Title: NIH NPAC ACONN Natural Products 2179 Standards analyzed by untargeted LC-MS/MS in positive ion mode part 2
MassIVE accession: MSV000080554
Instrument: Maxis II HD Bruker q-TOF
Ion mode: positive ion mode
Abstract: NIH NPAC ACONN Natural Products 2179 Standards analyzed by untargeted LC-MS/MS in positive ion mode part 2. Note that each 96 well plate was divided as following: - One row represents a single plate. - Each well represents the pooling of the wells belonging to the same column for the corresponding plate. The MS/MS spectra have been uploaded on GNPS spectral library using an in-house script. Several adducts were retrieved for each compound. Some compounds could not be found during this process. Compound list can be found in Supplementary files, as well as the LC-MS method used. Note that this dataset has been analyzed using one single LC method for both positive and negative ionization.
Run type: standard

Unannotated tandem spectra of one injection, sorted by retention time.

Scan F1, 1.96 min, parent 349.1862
# m/e  relative abundance
349.185  1000
291.136  176
132.083  104
108.043  74
332.190  65
159.092  56
98.059  53
163.053  52
333.156  44
160.075  43
291.091  36
96.037  32
175.090  30
131.087  28
148.074  28
201.090  26
143.088  26
239.098  26
290.119  26
199.121  25
199.087  25
243.035  25
149.035  24
138.086  24
198.113  23
189.053  22
287.163  22
283.833  21

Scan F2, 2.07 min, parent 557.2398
# m/e  relative abundance
279.123  1000
159.082  397
215.108  377
187.113  229
131.086  161
280.126  155
187.077  125
261.113  107
233.119  88
243.101  80
197.099  75
169.101  71
173.099  62
149.096  62
145.064  62
185.096  58
159.119  57
173.061  55
145.103  53
143.084  53
177.091  52
205.124  49
163.075  44
216.110  44
121.066  43
160.086  41
172.088  41
161.095  40

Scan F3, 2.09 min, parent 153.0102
# m/e  relative abundance
97.007  1000
123.009  480
140.981  324
141.017  311
78.996  292
141.987  244
110.021  176
104.955  110
123.978  104
90.977  90
121.072  82
74.929  80
72.913  68
93.017  66
104.993  63
90.950  61
100.999  59
118.010  59
101.013  56
150.965  55
127.003  54
79.019  52
77.989  46
135.098  46
128.063  38
140.008  37
105.145  34
126.982  34

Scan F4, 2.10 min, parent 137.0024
# m/e  relative abundance
86.992  1000
95.009  825
104.016  786
95.998  708
116.007  396
86.003  324
77.987  256
97.002  108
125.011  102
102.953  70
118.947  58
96.024  58
76.918  53
99.010  52
79.022  48
118.013  43
76.894  38
108.006  38
76.997  37
107.000  33
95.956  33
76.983  32
108.983  29
78.010  28
120.939  28
90.947  25
78.996  23
86.969  22

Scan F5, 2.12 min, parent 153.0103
# m/e  relative abundance
97.009  1000
78.997  760
123.009  684
141.017  549
140.982  521
110.020  334
139.000  262
141.979  234
115.018  198
108.992  187
109.009  125
104.015  124
118.017  105
127.001  101
90.967  99
121.073  98
104.991  88
106.959  86
108.955  83
100.999  82
120.990  82
137.931  74
134.920  73
88.992  73
137.063  63
136.924  56
81.050  48
139.885  37

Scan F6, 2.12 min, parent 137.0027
# m/e  relative abundance
95.009  1000
86.992  530
95.998  495
104.015  491
77.987  280
86.004  214
116.007  133
97.003  133
125.012  102
76.996  76
87.077  44
78.010  39
102.955  38
100.994  36
108.015  32
122.062  31
129.008  31
104.125  30
105.014  30
77.959  26
118.948  26
100.005  25
88.001  25

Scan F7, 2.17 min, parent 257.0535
# m/e  relative abundance
134.956  1000
152.968  586
95.009  554
104.015  492
116.007  465
178.948  329
79.020  293
150.953  247
86.004  225
118.002  203
125.012  173
196.959  162
119.934  134
138.953  132
90.947  130
168.959  125
211.032  105
146.007  103
120.941  84
107.000  72
163.887  71
96.006  69
105.041  65
136.956  63
105.012  60
127.005  60
181.899  60
81.020  59

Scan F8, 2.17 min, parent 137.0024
# m/e  relative abundance
95.009  1000
95.999  706
86.992  702
104.015  475
86.004  393
77.987  309
125.010  102
87.996  90
116.010  85
99.003  61
108.997  59
77.970  59
74.009  58
90.001  52
118.948  52
86.898  48
120.962  47
105.016  37
102.011  36
78.011  34
113.018  32
110.025  31
97.004  31
102.960  30
118.991  27

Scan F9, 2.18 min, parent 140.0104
# m/e  relative abundance
97.009  1000
78.995  486
99.004  299
80.981  221
124.969  155
117.013  140
106.953  94
110.008  84
122.987  83
126.970  82
101.873  79
108.970  70
127.963  68
110.949  63
118.029  62
123.977  58
88.990  56
109.940  53
82.977  49
90.981  45
125.076  43
80.004  29

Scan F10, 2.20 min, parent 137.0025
# m/e  relative abundance
86.992  1000
95.009  922
95.999  760
104.015  300
77.985  124
86.003  123
96.996  104
116.006  103
99.008  89
125.014  71
87.992  68
73.976  58
77.968  49
76.997  45
84.003  44
118.948  43
107.996  43
108.979  38
70.983  35
87.093  34
85.984  33
94.975  33
78.990  31
102.954  29
87.926  28
119.952  27
116.967  25
106.939  23

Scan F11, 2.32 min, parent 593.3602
# m/e  relative abundance
327.207  1000
371.198  203
328.210  150
372.200  54
353.187  47
354.191  43
158.096  25
339.171  22
144.080  22

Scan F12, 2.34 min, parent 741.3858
# m/e  relative abundance
371.197  1000
372.200  182
354.194  179
353.188  173
160.078  45
355.199  44
184.100  24
210.113  21

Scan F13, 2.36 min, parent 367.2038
# m/e  relative abundance
367.204  1000
351.168  235
324.161  181
246.131  172
144.081  160
169.077  127
130.065  103
156.084  93
160.078  88
306.147  81
206.099  79
168.080  78
324.125  75
222.127  70
352.181  63
170.088  63
218.098  61
208.107  59
219.101  56
249.142  54
120.081  54
158.097  53
143.075  50
142.066  48
232.110  45
133.064  44
310.113  43
157.089  42

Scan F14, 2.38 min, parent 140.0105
# m/e  relative abundance
97.004  1000
78.995  857
99.005  622
80.992  355
124.967  332
124.999  263
125.973  232
109.002  206
88.991  149
110.011  144
107.959  138
134.962  125
80.020  116
115.018  110
125.956  109
95.985  105
123.980  101
120.001  99
119.016  94
98.983  93
87.998  89
137.943  74
94.971  71
117.017  71
131.994  68
120.977  67

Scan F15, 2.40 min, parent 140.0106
# m/e  relative abundance
97.006  1000
99.003  669
124.964  366
125.003  337
88.993  302
80.985  244
78.995  228
101.001  207
108.969  199
110.009  184
117.010  161
102.998  143
119.085  138
108.985  130
127.989  123
90.989  117
80.949  116
109.012  104
134.952  103
126.951  83

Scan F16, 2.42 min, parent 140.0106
# m/e  relative abundance
97.008  1000
99.004  864
78.996  345
124.970  245
125.969  135
122.988  127
132.998  114
109.996  113
125.001  104
88.991  97
90.989  94
110.088  92
76.073  91
134.960  91
116.988  87
106.068  49
101.991  38

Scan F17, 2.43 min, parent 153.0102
# m/e  relative abundance
97.007  1000
78.996  383
123.008  242
104.994  240
141.993  206
141.017  191
109.011  187
110.020  174
106.978  155
140.977  154
88.994  126
150.962  101
142.993  96
132.016  79
100.003  76
124.989  70
79.022  62
122.968  51
90.938  49
127.001  48
101.014  46
147.921  43
108.958  41
108.991  38
122.947  31
90.977  27

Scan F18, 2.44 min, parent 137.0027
# m/e  relative abundance
95.008  1000
95.999  887
86.992  611
104.014  450
77.987  308
86.004  277
116.006  227
125.012  155
109.854  74
89.860  62
76.998  50
120.964  49
105.005  41
88.119  39
89.999  39
99.004  37
86.061  34
100.937  33
102.952  28
125.104  25
69.985  21

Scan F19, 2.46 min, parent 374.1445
# m/e  relative abundance
195.000  1000
237.012  687
98.976  670
176.991  529
213.014  339
134.998  310
81.069  289
337.219  235
175.148  204
116.988  202
93.071  198
105.070  150
91.054  132
355.235  124
79.051  117
335.146  116
107.086  114
119.087  109
159.118  104
271.169  91
131.085  90
344.142  80
95.042  79
106.076  79
356.237  69
133.100  67
142.080  67
149.026  63

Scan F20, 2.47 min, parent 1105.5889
# m/e  relative abundance
355.228  1000
337.217  953
373.238  275
338.220  184
553.303  175
356.229  171
153.057  94
517.280  83
175.151  67
374.235  63
257.153  61
155.072  58
391.254  57
309.221  49
554.305  47
159.118  47
85.028  44
371.224  44
201.166  42
535.284  42
319.207  41
339.226  41
145.102  37
185.138  35
291.209  34
133.102  33
81.068  33
353.205  31

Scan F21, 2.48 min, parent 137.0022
# m/e  relative abundance
95.009  1000
86.992  794
95.998  606
104.015  378
86.003  371
116.007  288
77.987  185
76.998  125
102.953  64
125.010  62
78.952  60
80.010  59
117.001  43
126.001  39
87.998  36
108.010  31
87.929  29
121.018  27
97.006  26
118.001  26
104.976  24
119.036  23
87.077  20

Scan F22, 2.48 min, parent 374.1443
# m/e  relative abundance
176.991  1000
195.002  897
116.986  721
237.015  497
98.976  431
335.140  423
344.139  422
213.013  300
175.149  297
131.087  279
134.995  262
81.068  255
119.086  253
158.996  206
133.101  192
355.218  186
153.008  183
105.070  180
147.120  169
99.982  160
131.008  152
159.117  148
79.054  147
137.061  145
338.214  126
160.125  124
145.106  121
105.048  120

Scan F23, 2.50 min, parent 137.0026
# m/e  relative abundance
95.009  1000
95.999  586
86.992  551
104.015  512
77.986  280
86.002  265
116.006  126
97.003  88
107.001  86
105.017  77
87.993  48
87.929  43
78.994  39
77.111  36
102.951  31
100.000  31
125.013  29
73.884  28
108.011  28
120.969  26
89.999  26
81.996  25
92.934  23
98.983  21

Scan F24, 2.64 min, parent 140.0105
# m/e  relative abundance
97.008  1000
99.002  488
124.966  393
110.008  331
78.997  272
80.992  260
79.019  156
125.970  124
117.013  108
98.977  96
106.955  92
140.008  90
97.996  88
101.000  78
115.019  76
126.977  66
123.978  63
122.972  50
96.961  45
118.993  40

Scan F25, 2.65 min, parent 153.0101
# m/e  relative abundance
97.008  1000
101.014  335
78.996  167
79.020  163
110.021  150
140.982  115
104.997  103
108.995  87
122.970  85
90.979  76
74.930  68
141.017  60
132.053  55
134.922  52
139.003  44
83.989  43
106.993  39
127.972  37
109.071  36
108.938  33
123.007  32
111.863  30
104.923  29
150.961  24
96.984  23

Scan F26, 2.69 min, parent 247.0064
# m/e  relative abundance
159.009  1000
187.002  648
186.928  579
143.013  527
153.896  354
171.904  314
140.997  296
143.984  291
125.002  239
168.992  208
168.916  182
90.903  120
189.915  81
127.989  78
126.923  63
204.938  47
108.913  47
109.978  47
186.974  38
117.070  37
171.978  30
125.971  30
99.003  29
146.159  26
232.094  25
158.972  25
182.022  24
161.993  24

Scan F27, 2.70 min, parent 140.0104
# m/e  relative abundance
97.008  1000
99.002  772
78.995  451
124.965  406
101.993  206
125.004  162
125.974  146
96.000  139
80.992  131
126.978  109
93.981  98
104.959  97
101.004  90
110.011  89
122.974  87
106.955  83
122.021  82
120.024  79
117.014  78
127.968  75
76.958  69
88.991  66
129.971  61
98.012  59
108.969  47
109.974  45
107.957  38

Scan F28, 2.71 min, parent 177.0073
# m/e  relative abundance
95.009  1000
104.015  417
96.007  320
117.005  249
86.003  173
116.006  146
147.008  105
118.001  103
105.013  93
86.996  91
97.003  68
125.013  59
76.997  57
87.998  53
97.997  45
126.010  43
107.999  39
77.986  37
108.994  35
146.010  31
138.002  30
118.999  28
107.001  21
159.007  21

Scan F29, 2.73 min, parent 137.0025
# m/e  relative abundance
86.993  1000
95.999  950
95.009  820
104.015  491
77.987  217
86.002  192
125.012  123
116.008  97
99.010  85
87.992  73
76.997  66
87.930  62
106.999  43
95.127  40
113.020  38
78.011  38
72.945  37
102.939  35
100.940  32
95.059  31
101.995  31
118.950  29
91.078  26
117.988  25
134.916  22
96.086  22
94.931  21
106.009  20

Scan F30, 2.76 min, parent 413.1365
# m/e  relative abundance
413.135  1000
185.071  832
363.099  287
167.062  278
395.125  262
299.082  249
300.093  242
377.115  223
213.068  207
273.103  201
317.094  199
301.096  192
291.114  140
265.063  135
319.113  128
271.087  126
381.112  122
186.075  115
345.087  106
333.123  104
255.090  79
256.100  74
351.136  70
168.068  62
266.071  56
364.100  50
275.082  48
359.104  48

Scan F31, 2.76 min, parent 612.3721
# m/e  relative abundance
612.371  1000
309.194  186
212.109  114
304.181  95
122.097  95
184.114  88
238.124  74
144.081  60
160.114  52
182.099  47
158.099  42
154.986  41
310.198  40
170.088  39
287.144  33
110.098  32
210.127  31
136.974  31
274.157  30
131.073  29
98.101  29
211.134  28
183.096  25
171.111  24
363.168  24
126.096  23
172.997  23
127.097  23

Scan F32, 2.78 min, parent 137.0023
# m/e  relative abundance
95.999  1000
95.010  933
86.992  658
104.015  638
86.003  411
77.987  335
116.007  157
97.001  109
87.994  93
87.928  61
117.999  51
94.976  49
105.001  48
99.007  45
125.011  45
109.988  43
74.010  36
94.964  35
102.955  33
107.003  25
109.959  23
100.935  22

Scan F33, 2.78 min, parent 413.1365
# m/e  relative abundance
413.135  1000
185.071  871
167.062  429
363.096  415
377.116  316
317.095  256
273.106  217
299.085  217
300.088  210
301.101  202
271.088  201
213.067  184
291.109  159
319.112  157
381.107  156
395.124  134
243.093  112
256.100  111
351.137  104
251.080  100
244.101  99
257.975  95
289.096  94
292.092  90
215.984  88
119.962  83
197.977  77
265.063  76

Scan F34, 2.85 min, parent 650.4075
# m/e  relative abundance
650.409  1000
174.091  163
309.198  144
144.083  96
212.108  95
184.110  86
132.082  66
158.097  61
146.100  57
325.191  54
182.099  46
253.129  42
380.271  40
156.081  39
160.080  38
307.181  37
172.112  34
208.117  32
238.128  30
185.103  26
326.226  26
311.208  26
80.048  24
225.119  23
145.080  23
327.208  22
632.410  22
633.218  22

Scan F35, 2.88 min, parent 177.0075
# m/e  relative abundance
95.009  1000
104.014  275
96.006  264
86.004  259
116.006  225
117.005  140
105.014  126
125.012  117
87.002  106
147.007  97
76.998  75
87.997  69
108.996  51
88.995  47
118.997  42
148.007  37
97.005  37
91.052  36
126.010  35
118.000  35
107.994  30
98.003  25
106.999  24
77.987  23
146.008  23
127.008  20

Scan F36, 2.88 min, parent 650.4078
# m/e  relative abundance
650.411  1000
309.200  120
174.092  103
212.110  85
158.098  78
253.137  70
144.082  43
325.187  42
239.156  40
198.092  36
326.225  36
132.082  35
327.210  35
184.113  34
80.049  33
196.106  31
108.043  28
110.097  28
126.092  28
307.185  27
185.109  26
310.203  24
200.113  24
225.140  24
173.086  24
197.109  23
380.279  22
157.089  21

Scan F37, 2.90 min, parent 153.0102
# m/e  relative abundance
74.930  1000
97.008  983
101.012  914
140.984  441
139.003  337
141.020  334
118.009  325
104.994  324
96.988  231
75.006  224
110.034  213
109.004  209
150.968  197
123.006  174
78.995  161
138.069  161
105.966  159
88.995  158
125.002  148
137.927  145
72.934  142
74.915  130
123.977  124
141.995  113
142.992  90

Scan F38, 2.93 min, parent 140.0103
# m/e  relative abundance
97.009  1000
124.965  427
125.975  241
99.002  230
102.000  163
80.990  152
88.992  147
107.945  129
117.009  129
100.978  114
125.003  109
105.968  108
98.003  94
129.967  82
78.996  79
120.983  70
118.994  66
119.013  56

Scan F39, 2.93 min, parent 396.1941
# m/e  relative abundance
144.082  1000
396.192  210
145.085  145
156.083  120
158.098  105
369.179  100
351.168  63
246.082  51
143.061  49
260.116  48
130.066  44
275.102  42
347.095  41
159.094  39
170.095  38
117.070  37
219.092  37
253.118  37
185.061  36
378.185  34
245.109  33
157.061  33
360.162  31
187.009  29
150.060  28
129.067  28
239.117  28
308.128  27

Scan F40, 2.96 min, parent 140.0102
# m/e  relative abundance
97.008  1000
99.002  681
115.019  602
125.013  507
110.013  419
101.994  415
122.989  344
90.989  320
106.009  286
80.982  276
79.020  273
100.993  263
88.991  239
125.973  236
127.992  212
97.996  208
91.985  197
124.965  186
92.984  173
78.997  156
125.955  149
102.115  122

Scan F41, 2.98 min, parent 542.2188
# m/e  relative abundance
320.092  1000
542.219  972
321.099  386
322.099  62
318.079  44
333.102  38
292.099  32
332.092  30

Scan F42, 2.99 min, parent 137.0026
# m/e  relative abundance
86.993  1000
95.010  953
95.999  847
104.015  427
86.002  365
77.988  254
116.006  191
116.997  125
97.002  75
118.949  62
102.952  59
108.017  53
76.990  41
120.954  35
99.004  34
86.064  33
71.007  30
95.128  26
125.011  25
110.996  22
108.959  20

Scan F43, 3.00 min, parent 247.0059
# m/e  relative abundance
186.930  1000
159.007  980
143.013  819
187.004  747
171.906  716
168.918  480
153.896  461
168.991  394
90.903  391
143.983  365
189.916  333
125.001  301
204.940  236
108.914  214
141.000  124
171.980  103
125.974  94
155.896  93
152.889  83
95.087  73
109.980  73
157.014  62
210.025  57
126.926  56
143.059  56
129.968  55
142.979  52
123.936  51

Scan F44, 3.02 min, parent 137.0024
# m/e  relative abundance
95.999  1000
95.008  835
86.992  788
104.014  424
77.987  279
86.002  225
116.005  120
87.996  95
120.963  88
96.989  85
118.002  81
125.012  73
76.998  72
107.006  65
102.950  46
109.989  42
99.001  39
74.012  39
95.041  34
105.003  32
108.013  32
86.963  31
108.978  30
107.990  30
99.079  29
116.992  28
97.991  26
76.982  25

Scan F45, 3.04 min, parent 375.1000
# m/e  relative abundance
375.099  1000
357.086  978
343.070  548
271.086  520
270.078  407
255.094  281
358.091  277
185.072  236
193.015  233
329.092  218
167.068  207
344.075  194
243.093  190
298.074  189
242.080  162
296.955  158
256.097  119
299.084  115
140.048  110
297.064  105
258.079  98
272.083  98
269.070  97
325.065  89
302.071  82
241.073  72
253.078  67
316.078  59

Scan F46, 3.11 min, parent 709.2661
# m/e  relative abundance
709.271  1000
505.178  114
369.123  99
474.183  62
329.132  52
365.150  46
677.249  43
457.182  37
506.179  33
521.165  33
414.132  32
357.122  32
345.121  28
190.089  26
442.161  26
416.146  20
443.171  19
130.067  17
456.184  17
370.117  17
649.238  15
475.178  14
148.043  14
486.148  13
435.156  12
447.186  12
534.204  12
478.128  11

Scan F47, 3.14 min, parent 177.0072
# m/e  relative abundance
95.009  1000
86.003  405
104.015  403
96.007  394
86.996  281
97.003  192
116.005  191
147.005  155
118.001  151
117.004  123
125.011  123
108.998  105
105.014  95
91.053  93
87.997  76
76.995  62
107.001  56
98.001  37
118.989  33
126.010  32
102.954  32
107.999  31
146.014  29
142.977  28
104.971  26
98.911  26
138.999  25
77.982  25

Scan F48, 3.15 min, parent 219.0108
# m/e  relative abundance
159.008  1000
143.985  469
140.999  184
161.006  118
158.959  88
153.928  58
134.960  54
122.984  51
99.003  46
200.998  46
127.969  42
123.978  42
125.973  42
162.984  42
90.947  37
177.015  33
161.992  31
211.001  30
143.932  29
204.095  28
202.022  27
178.941  26
149.051  24
158.001  20

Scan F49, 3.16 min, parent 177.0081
# m/e  relative abundance
95.009  1000
104.014  528
86.004  380
96.006  278
116.006  266
117.005  223
87.996  134
125.011  133
76.997  130
86.993  115
147.005  106
105.012  96
97.003  95
107.999  68
118.000  63
109.989  43
77.989  40
126.010  31
97.994  29
146.005  28
107.002  28
75.951  27
106.010  23
95.062  23
85.969  22
159.008  21

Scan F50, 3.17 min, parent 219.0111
# m/e  relative abundance
159.008  1000
143.985  521
140.998  175
219.010  92
80.992  57
99.008  55
150.951  54
201.001  53
142.981  40
145.959  39
127.970  37
178.920  36
78.964  36
199.095  36
110.986  35
129.006  33
145.980  33
156.941  33
192.962  31
108.956  29
110.952  26
134.978  25
215.027  25
160.947  25
157.011  24
89.934  22
161.006  22
93.956  20

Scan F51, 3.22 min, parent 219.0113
# m/e  relative abundance
159.009  1000
143.983  331
140.996  261
99.003  86
156.968  70
143.930  67
176.992  66
200.998  62
158.952  59
134.962  59
120.942  45
142.934  42
125.973  40
116.060  40
160.009  40
72.938  39
109.030  38
97.008  36
144.982  36
105.917  36
116.965  32
203.089  31
195.029  31
163.951  31
160.952  21
